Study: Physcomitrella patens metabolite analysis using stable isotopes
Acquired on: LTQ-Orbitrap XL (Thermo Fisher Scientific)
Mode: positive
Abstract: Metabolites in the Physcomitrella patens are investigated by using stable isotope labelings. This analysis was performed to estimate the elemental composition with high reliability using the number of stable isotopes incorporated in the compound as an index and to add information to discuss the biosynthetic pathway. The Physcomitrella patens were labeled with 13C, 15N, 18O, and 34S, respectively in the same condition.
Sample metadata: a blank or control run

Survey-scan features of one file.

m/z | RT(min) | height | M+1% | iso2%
110.020 | 0.13 | 1.0e5 | - | -
171.149 | 0.47 | 1.3e5 | - | -
201.008 | 0.51 | 7.8e4 | 7 | -
158.961 | 0.55 | 4.1e5 | - | -
122.964 | 0.55 | 2.6e4 | - | -
158.003 | 0.72 | 2.6e5 | - | -
141.959 | 0.72 | 1.3e5 | - | -
171.149 | 0.81 | 1.4e5 | - | -
156.966 | 0.85 | 2.6e4 | - | -
199.988 | 0.94 | 1.7e5 | - | -
201.008 | 0.94 | 6.2e4 | - | -
158.003 | 0.98 | 2.3e5 | - | -
141.959 | 0.98 | 1.3e5 | - | -
158.961 | 1.02 | 3.4e5 | - | -
135.102 | 1.11 | 1.6e4 | - | -
110.020 | 1.28 | 8.5e4 | - | -
158.961 | 1.37 | 2.9e5 | - | -
141.959 | 1.41 | 1.2e5 | - | -
186.956 | 1.45 | 2.8e5 | - | -
158.003 | 1.45 | 2.3e5 | - | -
201.008 | 1.58 | 4.3e4 | - | -
171.149 | 1.75 | 1.5e5 | - | -
182.985 | 2.14 | 2.6e5 | - | -
158.003 | 2.14 | 2.0e5 | - | -
171.149 | 2.14 | 1.4e5 | - | -
141.959 | 2.14 | 1.4e5 | - | -
171.149 | 2.44 | 1.4e5 | - | -
250.991 | 2.53 | 1.6e4 | - | -
195.088 | 2.61 | 1.6e5 | - | -
141.959 | 2.61 | 1.6e5 | - | -
186.956 | 2.74 | 1.8e5 | - | -
182.985 | 2.83 | 2.4e5 | - | -
141.959 | 2.83 | 1.6e5 | - | -
158.003 | 2.87 | 1.6e5 | - | -
195.088 | 2.96 | 1.5e5 | - | -
141.959 | 3.05 | 1.8e5 | - | -
158.003 | 3.35 | 1.3e5 | - | -
186.956 | 3.40 | 1.4e5 | - | -
141.959 | 3.48 | 1.7e5 | - | -
171.149 | 3.83 | 1.3e5 | - | -
158.961 | 3.88 | 6.8e4 | - | -
195.088 | 4.05 | 1.6e5 | - | -
141.959 | 4.09 | 1.9e5 | - | -
262.172 | 4.14 | 1.9e4 | - | -
195.088 | 4.31 | 1.8e5 | - | -
232.980 | 4.53 | 2.2e5 | 6 | 4
186.956 | 4.53 | 1.2e5 | - | -
176.032 | 4.53 | 1.4e4 | - | -
182.985 | 4.57 | 2.3e5 | - | -
141.959 | 4.62 | 2.9e5 | - | -
204.027 | 4.62 | 3.8e4 | - | -
171.149 | 4.66 | 1.3e5 | - | -
250.051 | 4.66 | 3.4e4 | - | -
184.986 | 4.66 | 2.6e4 | - | -
268.061 | 4.66 | 1.6e4 | - | -
140.962 | 4.66 | 1.6e4 | - | -
141.959 | 4.70 | 2.5e5 | - | -
125.986 | 4.70 | 3.5e4 | - | -
167.013 | 4.70 | 3.4e4 | - | -
102.034 | 4.70 | 1.6e4 | - | -
190.979 | 4.70 | 1.4e4 | - | -
141.959 | 4.92 | 2.2e5 | - | -
141.959 | 5.09 | 2.1e5 | - | -
195.088 | 5.58 | 1.7e5 | - | -
141.959 | 5.67 | 2.1e5 | - | -
141.959 | 5.84 | 2.1e5 | - | -
141.959 | 6.10 | 2.1e5 | - | -
141.959 | 6.41 | 2.0e5 | - | -
118.943 | 6.63 | 1.7e4 | - | -
191.954 | 6.67 | 2.7e4 | - | -
209.964 | 6.67 | 2.4e4 | - | -
141.959 | 6.72 | 2.2e5 | - | -
279.004 | 6.72 | 2.4e4 | - | -
227.035 | 6.72 | 2.4e4 | - | -
134.118 | 6.85 | 3.8e4 | - | -
192.159 | 6.89 | 4.7e4 | - | -
202.180 | 6.89 | 3.5e4 | - | -
163.123 | 6.89 | 2.0e4 | - | -
141.959 | 6.93 | 2.7e5 | 3 | 1
158.003 | 6.93 | 5.9e4 | - | -
223.980 | 6.93 | 3.0e4 | - | -
163.977 | 6.93 | 1.9e4 | - | -
172.977 | 6.98 | 2.5e5 | 4 | -
214.004 | 6.98 | 3.3e4 | 9 | -
187.964 | 6.98 | 2.1e4 | - | -
197.081 | 6.98 | 1.5e4 | - | -
135.102 | 6.98 | 1.5e4 | - | -
182.985 | 7.02 | 3.5e5 | - | -
195.088 | 7.02 | 1.9e5 | - | -
171.149 | 7.02 | 1.5e5 | - | -
149.003 | 7.02 | 2.7e4 | - | -
324.217 | 7.02 | 2.3e4 | - | -
190.029 | 7.02 | 2.0e4 | - | -
391.151 | 7.06 | 1.5e4 | - | -
173.985 | 7.15 | 2.9e4 | - | -
273.077 | 7.27 | 3.8e4 | 9 | -
132.958 | 7.40 | 3.3e4 | - | -
262.172 | 7.48 | 3.8e4 | - | -
241.050 | 7.52 | 5.3e4 | - | -
259.061 | 7.52 | 1.8e4 | - | -
